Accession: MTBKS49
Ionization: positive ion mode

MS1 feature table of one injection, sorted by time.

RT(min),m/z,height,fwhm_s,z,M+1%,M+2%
3.27,774.143,4.5e1,3,-,-,-
3.27,969.192,4.4e1,5,-,-,-
3.28,252.798,1.9e2,2,-,-,-
3.28,136.112,1.9e2,4,1,15,-
3.28,255.112,1.7e2,3,-,-,-
3.28,827.320,1.5e2,4,1,44,25
3.28,396.150,1.5e2,4,-,-,-
3.28,967.196,1.5e2,4,-,-,-
3.28,170.101,8.8e1,4,-,-,-
3.28,775.135,7.2e1,3,1,45,-
3.28,1400.397,6.5e1,3,-,-,-
3.28,961.195,6.4e1,4,-,-,-
3.28,1460.315,5.7e1,2,-,-,-
3.28,611.085,5.3e1,5,-,-,-
3.28,134.097,4.7e1,5,-,-,-
3.29,186.119,1.4e2,4,-,-,-
3.29,414.651,1.2e2,3,-,-,-
3.29,1411.273,1.1e2,4,-,-,-
3.29,202.472,8.8e1,4,-,-,-
3.29,202.545,8.6e1,2,-,-,-
3.29,696.248,5.3e1,3,-,-,-
3.29,873.112,4.4e1,2,-,-,-
3.30,496.120,1.2e2,3,-,-,-
3.30,1491.233,1.2e2,4,1,77,102
3.30,942.184,1.1e2,4,-,-,-
3.30,1413.262,7.9e1,4,1,68,-
3.30,894.224,6.0e1,4,-,-,-
3.30,656.175,5.1e1,3,-,-,-
3.30,1357.340,4.5e1,3,-,-,-
3.30,700.172,4.4e1,3,-,-,-
3.30,944.187,4.3e1,3,-,-,-
3.31,208.064,1.9e2,4,-,-,-
3.31,209.056,9.1e1,5,-,-,-
3.31,1036.144,8.3e1,6,-,-,-
3.31,817.183,7.9e1,4,-,-,-
3.31,1435.292,6.5e1,3,-,-,-
3.32,920.145,1.1e2,4,1,45,-
3.32,676.135,9.7e1,6,-,-,-
3.32,190.052,7.2e1,5,-,-,-
3.32,756.095,6.9e1,5,1,48,74
3.32,1368.205,5.3e1,3,-,-,-
3.32,368.106,5.0e1,4,-,-,-
3.32,449.068,5.0e1,5,-,-,-
3.32,754.091,4.6e1,4,1,73,-
3.32,189.052,4.4e1,7,-,-,-
3.32,259.125,1.8e2,4,-,-,-
3.32,918.148,1.5e2,5,-,-,-
3.32,514.079,1.1e2,5,-,-,-
3.32,516.083,9.2e1,5,-,-,-
3.32,678.134,6.0e1,4,-,-,-
3.32,873.096,5.9e1,3,-,-,-
3.32,469.043,5.8e1,3,-,-,-
3.32,189.048,5.6e1,6,-,-,-
3.32,381.984,4.4e1,5,-,-,-
3.33,401.103,7.5e1,5,-,-,-
3.33,373.985,6.0e1,4,-,-,-
3.33,252.969,5.8e1,4,-,-,-
3.33,367.095,5.8e1,5,-,-,-
3.33,425.029,4.8e1,5,-,-,-
3.34,375.985,6.6e1,7,-,-,-
3.34,546.020,6.1e1,4,-,-,-
3.34,373.990,5.8e1,4,-,-,-
3.34,304.010,5.2e1,6,-,-,-
3.34,297.085,4.8e1,8,-,-,-
3.35,805.081,2.1e2,2,-,-,-
3.35,712.094,1.8e2,5,1,36,53
3.35,467.071,1.4e2,7,-,-,-
3.35,667.050,9.1e1,5,-,-,-
3.35,502.990,8.9e1,4,-,-,-
3.35,508.980,8.7e1,6,-,-,-
3.35,422.023,7.8e1,4,-,-,-
3.35,304.005,5.9e1,4,-,-,-
3.35,306.020,5.8e1,4,-,-,-
3.35,351.098,5.7e1,5,-,-,-
3.35,706.113,4.5e1,3,-,-,-
3.36,850.125,2.2e2,3,1,43,63
3.36,146.062,9.2e1,3,-,-,-
3.36,922.185,8.3e1,2,-,-,-
3.36,357.012,5.7e1,4,-,-,-
3.36,924.175,5.3e1,3,-,-,-
3.37,193.087,8.8e1,3,-,-,-
3.37,235.985,8.7e1,3,-,-,-
3.37,751.162,7.2e1,4,-,-,-
3.37,508.989,7.1e1,6,-,-,-
3.37,161.060,5.0e1,3,-,-,-
3.37,936.173,4.6e1,2,-,-,-
3.40,154.967,7.0e1,4,-,-,-
3.40,182.965,4.4e1,4,-,-,-
3.42,186.980,6.9e1,4,-,-,-
3.42,310.146,6.4e1,3,-,-,-
3.43,182.962,4.9e1,5,-,-,-
3.43,128.954,4.7e1,5,-,-,-
3.44,133.975,4.6e1,6,-,-,-
3.45,114.960,5.4e1,23,-,-,-
3.47,457.110,1.2e2,4,-,-,-
3.47,289.993,6.7e1,4,-,-,-
3.48,140.993,1.0e2,7,-,-,-
3.48,154.969,7.3e1,8,-,-,-
3.48,337.140,6.4e1,3,-,-,-
3.48,192.042,5.1e1,2,-,-,-
